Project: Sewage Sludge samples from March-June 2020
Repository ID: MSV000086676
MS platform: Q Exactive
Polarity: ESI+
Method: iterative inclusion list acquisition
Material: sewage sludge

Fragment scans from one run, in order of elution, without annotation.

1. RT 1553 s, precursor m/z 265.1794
209.0807	100
167.0336	48
111.0443	23
149.0230	10
79.0551	10
163.0760	9
173.0601	8
191.0697	7
219.1736	7
153.0183	6

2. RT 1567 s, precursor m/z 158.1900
125.0027	100
102.0916	38
97.0079	37
158.1898	37
57.0708	16
106.9925	16
55.9353	15
146.9616	13
122.1540	8
140.8406	7
51.0629	6

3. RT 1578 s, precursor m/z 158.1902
125.0025	100
158.1902	43
97.0080	38
102.0917	33
106.9922	22
55.9353	15
57.0707	11
128.9505	9
70.9822	7
87.0270	7

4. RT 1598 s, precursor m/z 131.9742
90.9038	100
86.0970	66
121.9663	49
97.0100	40
122.0196	34
62.9299	33
98.0077	26
99.0037	22
126.9246	21
89.0024	20
88.0047	20
118.0352	17
108.9139	15
100.0250	15
106.0149	9
83.9268	8
57.0810	6

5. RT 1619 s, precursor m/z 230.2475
230.2477	100
58.0660	49
92.0113	11
170.3714	9
75.7013	8
170.2401	8
93.6985	7
75.7575	7
63.2098	6
65.1389	6
65.7813	6
54.3677	6
50.2197	5

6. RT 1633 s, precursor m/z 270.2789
212.2368	100
58.0660	81
270.2789	59
158.0839	29
57.0709	9

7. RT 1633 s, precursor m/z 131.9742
90.9038	100
86.0970	78
121.9662	36
62.9298	30
122.0194	29
97.0094	22
126.9249	20
100.0248	19
99.0037	18
88.0044	13
108.9148	13
98.0075	10
118.0349	8
89.0024	8
71.9894	6
84.9961	6

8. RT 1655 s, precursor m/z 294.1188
181.9935	100
135.9886	91
163.9836	18
57.0707	14
71.0864	7
65.0727	7
205.8055	7

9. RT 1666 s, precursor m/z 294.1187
181.9939	100
135.9886	91
163.9833	21
57.0709	14
71.0863	11
136.9719	7
147.0131	5
108.9777	5

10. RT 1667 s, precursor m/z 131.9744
90.9038	100
86.0970	60
121.9662	42
122.0190	37
62.9298	35
97.0099	34
100.0247	27
126.9245	19
99.0035	15
108.9143	13
98.0077	13
88.0047	12
118.0349	11
90.9482	9

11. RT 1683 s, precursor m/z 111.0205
97.0100	100
88.0047	54
111.0207	30
78.9950	27
106.0149	21
55.0551	10
69.0707	8
70.0659	7
78.9990	5
106.0048	3
106.0990	3

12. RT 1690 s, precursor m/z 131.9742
90.9037	100
86.0970	47
121.9661	44
62.9299	31
122.0196	28
97.0099	20
108.9141	19
89.0025	16
100.0249	15
99.0037	14
126.9245	13
118.0347	11
72.9379	8
98.0078	7
88.0047	7
92.0106	6

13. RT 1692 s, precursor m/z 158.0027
125.0026	100
102.0918	35
97.0080	34
106.9922	20
57.0705	10
109.9683	8
83.9061	8

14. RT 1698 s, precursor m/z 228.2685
228.2677	100
57.0708	30
71.0863	15
92.0115	8
97.8534	8
98.0282	8

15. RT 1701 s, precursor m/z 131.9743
90.9038	100
86.0970	46
121.9661	38
97.0099	26
62.9298	25
98.0079	22
122.0194	20
126.9246	18
88.0047	18
100.0247	16
108.9144	14
99.0035	11
118.0352	8
72.9379	5
129.1476	5
89.0028	4
62.9271	4

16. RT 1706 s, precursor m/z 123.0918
123.0917	100
72.9379	44
90.9482	43
108.9585	23
113.9638	7
55.9353	6
81.0706	4
117.9586	3
67.0549	2
99.9484	2
95.0860	2
118.0352	1
82.0656	1
95.0495	1
79.0548	1
100.0250	1

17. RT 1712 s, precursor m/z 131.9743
90.9038	100
86.0971	50
121.9662	35
97.0100	32
122.0194	26
100.0247	22
62.9299	21
126.9245	19
108.9142	17
99.0036	13
88.0049	12
118.0349	9
98.0073	7
115.9642	7
106.0151	7
89.0023	6
72.9379	6
113.9646	5
60.0453	5
64.9636	4
58.0661	4

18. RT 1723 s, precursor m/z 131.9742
90.9038	100
86.0970	33
121.9661	32
97.0098	23
62.9299	20
122.0192	19
100.0248	16
88.0047	15
108.9142	15
126.9245	15
99.0035	10
118.0352	7
115.9639	7
98.0077	6
89.0023	6
90.9488	5
72.9379	4
92.0124	4
98.0240	3

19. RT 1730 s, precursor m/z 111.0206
97.0099	100
88.0047	56
111.0208	20
78.9949	15
106.0149	13
87.0045	8
69.0706	6
55.0552	5
106.0045	4
101.0259	3
96.0099	3

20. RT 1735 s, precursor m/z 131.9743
90.9038	100
86.0970	36
121.9661	27
97.0098	26
62.9299	22
126.9243	21
88.0049	17
122.0195	14
100.0249	14
108.9141	14
98.0077	7
99.0039	6
118.0351	4
72.9384	4
78.9991	4
71.9597	3
69.0705	3
65.9792	3

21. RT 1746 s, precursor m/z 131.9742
90.9037	100
86.0970	65
121.9661	52
62.9300	47
97.0099	40
98.0076	33
122.0193	30
88.0048	26
99.0035	18
100.0247	14
126.9245	11
89.0022	9
131.9741	8
115.9644	8
92.0100	8
108.9139	8
72.9377	7
113.9640	7
106.9864	7
118.0349	6
68.8861	6
55.9354	6

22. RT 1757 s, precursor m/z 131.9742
90.9038	100
97.0100	39
121.9664	35
86.0970	27
88.0048	23
126.9240	20
62.9298	20
122.0196	19
100.0248	12
108.9141	11
98.0077	10
99.0037	8
89.0025	6
72.9379	6
115.9646	6
119.1364	5
118.0346	5
55.9353	5
119.1128	4
100.0150	4

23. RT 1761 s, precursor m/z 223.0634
223.0634	100
149.0235	20
91.0580	19
92.0134	19

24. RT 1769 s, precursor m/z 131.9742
90.9038	100
86.0970	35
97.0098	34
121.9663	29
62.9299	24
122.0195	19
88.0050	18
126.9246	16
108.9142	12
98.0077	11
100.0248	11
99.0036	7
115.9645	6
89.0025	4
72.9379	4
90.9483	4
106.0153	4
118.0352	4
131.9744	3
117.9592	3
84.0457	3
119.9752	3

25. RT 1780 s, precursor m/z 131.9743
90.9038	100
97.0099	19
86.0971	19
121.9662	17
108.9140	17
62.9299	17
126.9244	15
98.0076	11
88.0048	10
122.0196	8
89.0026	7
100.0248	7
106.0154	6
115.9645	5
113.9637	3
72.9378	3
118.0356	3
131.9741	2
92.0141	2

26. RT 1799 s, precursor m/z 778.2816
391.0355	100
89.0603	98
133.0857	43
435.0605	24
778.2738	15
761.2511	15
479.0879	14
177.1119	11
409.0451	9
523.1109	6
681.5089	5
73.0656	5
232.8517	4
394.8606	4
107.0706	3
149.8826	3

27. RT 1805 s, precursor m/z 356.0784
179.0336	100
180.0371	73
356.0788	60
197.0443	49
300.0941	35
198.0475	30
161.0642	12
299.0896	9
174.0724	9
139.0514	9
346.0757	5
163.0275	4
126.0436	4
207.0542	3
152.0593	3
189.0777	3
71.0498	2
296.2578	2
334.0653	2
281.2536	2
258.0827	2
181.0386	2

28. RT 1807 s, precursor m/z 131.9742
90.9037	100
97.0100	36
121.9662	32
86.0970	28
62.9298	22
88.0049	17
126.9244	16
108.9142	12
98.0076	10
122.0193	9
100.0246	8
89.0026	7
115.9642	7
106.0150	6
118.0350	5
99.0038	4
131.9741	3

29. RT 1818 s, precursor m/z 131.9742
90.9038	100
97.0099	33
86.0970	29
121.9662	22
126.9243	19
88.0049	17
62.9299	17
98.0077	15
108.9140	13
122.0194	10
89.0027	7
99.0038	7
100.0249	6
115.9647	5
107.0128	5
113.9646	3
90.9482	3
72.0818	3

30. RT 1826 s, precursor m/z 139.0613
116.9720	100
139.0612	53
69.0455	45
115.9642	30
57.9356	16
80.9635	8
111.0668	5
121.0400	5
97.0650	4
93.0705	3
98.9618	3
69.0706	3
112.0506	3
121.0513	3
121.1013	3
56.9658	2
104.9681	2

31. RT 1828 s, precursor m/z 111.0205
97.0099	100
88.0047	49
111.0208	13
106.0150	12
78.9950	8
87.0046	5
69.0706	5
69.9345	4
55.0551	3
80.9636	2
96.0097	2
78.9993	2

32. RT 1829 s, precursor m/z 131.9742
90.9038	100
97.0100	37
121.9662	32
62.9298	28
86.0971	27
88.0048	24
126.9244	18
98.0073	17
108.9138	15
89.0025	11
100.0248	10
122.0194	10
115.9642	8
118.0350	7
99.0036	7
106.0147	6
131.9745	5
113.9634	5
55.9351	4
72.9380	4
107.0130	4
60.0453	2

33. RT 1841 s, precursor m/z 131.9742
90.9037	100
97.0100	36
121.9664	29
86.0970	24
88.0047	23
62.9300	22
98.0077	17
126.9242	16
108.9139	13
115.9643	9
122.0193	7
89.0025	7
106.0150	6
100.0247	6
72.9380	5
117.9599	5
118.0353	5
90.9482	3
99.0036	3
131.9741	3
108.9078	2
55.9353	2

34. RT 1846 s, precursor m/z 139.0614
116.9721	100
139.0613	48
69.0455	42
115.9642	25
57.9357	24
111.0667	5
93.0705	4
121.0398	4
98.9618	4
97.0651	4
131.9745	3
121.0511	3
133.9743	2
132.9587	2
95.0855	2

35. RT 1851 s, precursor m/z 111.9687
98.0077	100
89.0025	61
70.9426	49
88.9530	38
106.9633	21
107.0127	21
111.9689	12
88.0048	8
97.0097	5
107.0015	4
79.9974	3

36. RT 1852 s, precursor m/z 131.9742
90.9038	100
97.0100	39
121.9664	30
86.0970	25
62.9299	23
98.0077	20
88.0049	20
126.9245	15
108.9141	13
122.0195	10
89.0025	9
100.0248	8
115.9642	7
106.0150	5
72.9380	5
99.0039	4
117.9594	4
107.0129	4
90.9483	3
113.9640	3
118.0345	3
75.0955	2

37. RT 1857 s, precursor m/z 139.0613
116.9722	100
139.0615	49
69.0456	43
115.9645	27
57.9357	26
111.0668	8
98.9617	4
131.9738	4
121.0509	3
121.1011	3
132.9593	3
93.0703	3
92.0125	3
111.0806	2
121.0400	2
69.0706	2

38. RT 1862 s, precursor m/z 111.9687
98.0077	100
89.0025	58
70.9425	47
88.9530	36
106.9632	22
107.0131	21
97.0100	9
111.9686	7
88.0046	7
59.9314	5
79.9973	3
99.8581	3

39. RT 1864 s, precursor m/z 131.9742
90.9038	100
97.0100	39
121.9662	35
86.0970	31
62.9299	28
98.0076	23
88.0049	21
126.9246	19
108.9142	14
115.9645	10
122.0195	10
89.0026	8
100.0246	7
118.0350	6
106.0149	5
72.9380	5
113.9636	4
107.0129	3
131.9745	3
90.9484	3
68.8897	3

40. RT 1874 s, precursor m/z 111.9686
98.0076	100
89.0024	49
70.9426	41
88.9530	35
106.9632	22
107.0126	16
97.0099	12
111.9684	6
102.0218	3
76.0230	3
98.0701	2

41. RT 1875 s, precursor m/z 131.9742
90.9038	100
97.0100	41
121.9664	31
86.0971	26
62.9299	25
88.0047	24
98.0078	20
108.9144	14
126.9245	13
89.0025	9
115.9643	9
100.0247	7
90.9483	6
72.9380	5
122.0193	5
117.9600	4
106.0149	4
118.0351	4
113.9641	4
99.0036	3
107.0127	3
125.8830	2

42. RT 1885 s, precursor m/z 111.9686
98.0076	100
89.0024	67
70.9425	48
88.9529	47
106.9631	26
107.0126	15
97.0099	14
88.0047	6
111.9689	5
69.0386	3

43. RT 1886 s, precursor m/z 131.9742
90.9037	100
97.0099	42
88.0047	26
121.9661	23
86.0969	21
62.9298	21
98.0077	19
126.9243	15
108.9137	14
115.9642	7
122.0193	6
90.9480	6
100.0249	6
118.0351	5
89.0025	5
113.9640	4
117.9592	4
72.9378	3
106.0151	2
107.8759	2
99.0034	2
55.9353	2

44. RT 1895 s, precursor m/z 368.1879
327.1607	100
309.1505	76
307.1354	36
325.1443	11
305.1197	7
113.9919	4
76.0365	4
55.0628	4
50.0303	3

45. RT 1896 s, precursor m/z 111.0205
97.0099	100
88.0047	62
106.0149	14
111.0208	9
87.0045	6
78.9950	6
69.0707	3
69.9344	3
55.0551	3
78.9994	2

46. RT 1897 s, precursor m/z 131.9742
90.9037	100
97.0099	74
62.9299	46
88.0047	43
86.0970	41
121.9663	40
98.0077	33
108.9141	20
126.9245	17
89.0024	17
115.9647	11
122.0195	11
99.0037	9
118.0351	9
100.0248	9
106.0149	8
117.9596	6
108.9594	5

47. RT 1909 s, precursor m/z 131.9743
90.9038	100
97.0100	66
86.0971	36
121.9663	36
88.0048	36
98.0076	34
62.9299	32
126.9241	17
108.9143	15
89.0025	15
115.9640	15
100.0247	10
122.0192	7
90.9484	6
99.0038	6
106.0151	6
78.9996	5
107.0128	5
117.9594	4
118.0351	4
72.9376	4
131.9746	3

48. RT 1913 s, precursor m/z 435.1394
412.1238	100
407.1176	70
430.1335	50
389.1087	18
394.1161	11
367.0655	11
91.0548	9
351.7801	6

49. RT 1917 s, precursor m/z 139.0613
116.9721	100
139.0612	43
69.0455	36
115.9643	30
57.9357	25
111.0667	5
98.9618	4
121.0509	4
93.0705	3
131.9741	3
72.9380	3
112.0514	2
133.9744	2
83.0860	2

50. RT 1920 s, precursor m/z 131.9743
90.9038	100
97.0100	53
121.9662	29
86.0970	28
62.9299	28
88.0048	27
98.0075	25
126.9244	16
106.0153	14
108.9141	13
89.0024	12
115.9642	11
100.0247	9
118.0350	7
131.9743	6
122.0192	5
72.9377	4
108.9591	4
107.0135	4
90.9483	3
103.9560	3
119.9310	3

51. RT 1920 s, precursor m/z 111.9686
98.0077	100
89.0024	57
70.9426	47
88.9529	42
106.9630	22
107.0127	20
97.0099	11
111.9686	9
88.0046	8

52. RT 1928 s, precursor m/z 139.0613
116.9721	100
139.0611	37
69.0455	32
115.9642	27
57.9357	21
111.0666	4
98.9618	4
131.9741	3
113.9637	3
112.0507	3
121.0399	3
97.0653	2

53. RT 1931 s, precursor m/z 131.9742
90.9038	100
97.0100	85
88.0049	41
121.9664	36
62.9299	34
86.0970	29
98.0077	27
89.0026	22
115.9644	18
126.9245	17
108.9139	16
106.0151	11
122.0192	8
117.9598	7
100.0245	6
99.0038	5
72.9377	4
116.9724	4
118.0354	4
131.9740	4
107.0134	4
103.9556	3

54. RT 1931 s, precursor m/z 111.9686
98.0076	100
89.0025	52
70.9426	44
88.9529	33
106.9632	24
107.0127	18
97.0100	11
111.9688	9
88.0047	5
79.9976	4
96.0471	3

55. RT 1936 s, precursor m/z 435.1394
412.1238	100
407.1168	66
430.1326	46
389.1074	26
369.0802	22
91.0546	11
367.0623	8
245.2489	8

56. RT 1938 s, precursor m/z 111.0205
97.0099	100
88.0047	67
106.0150	19
87.0046	7
111.0207	7
78.9950	4
96.0097	3
69.0705	2

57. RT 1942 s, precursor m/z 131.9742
97.0099	100
90.9037	94
88.0047	44
98.0076	43
121.9663	34
86.0970	31
62.9298	25
89.0024	20
108.9140	17
126.9243	16
106.0150	16
115.9646	15
107.0126	12
117.9597	10
90.9481	7
100.0249	7
116.9720	7
122.0196	6
100.0143	5
118.0350	5
99.0037	4
72.9376	4

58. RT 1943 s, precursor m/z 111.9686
98.0076	100
89.0024	56
70.9425	37
88.9529	37
106.9631	23
107.0127	17
111.9685	8
97.0099	6
88.0045	6

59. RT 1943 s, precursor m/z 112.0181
98.0076	100
89.0024	46
70.9425	35
88.9529	23
106.9632	17
107.0127	12
97.0100	6

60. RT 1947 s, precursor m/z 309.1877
167.0886	100
309.1881	20
111.0263	20
97.0112	16
57.0708	7
153.9327	7
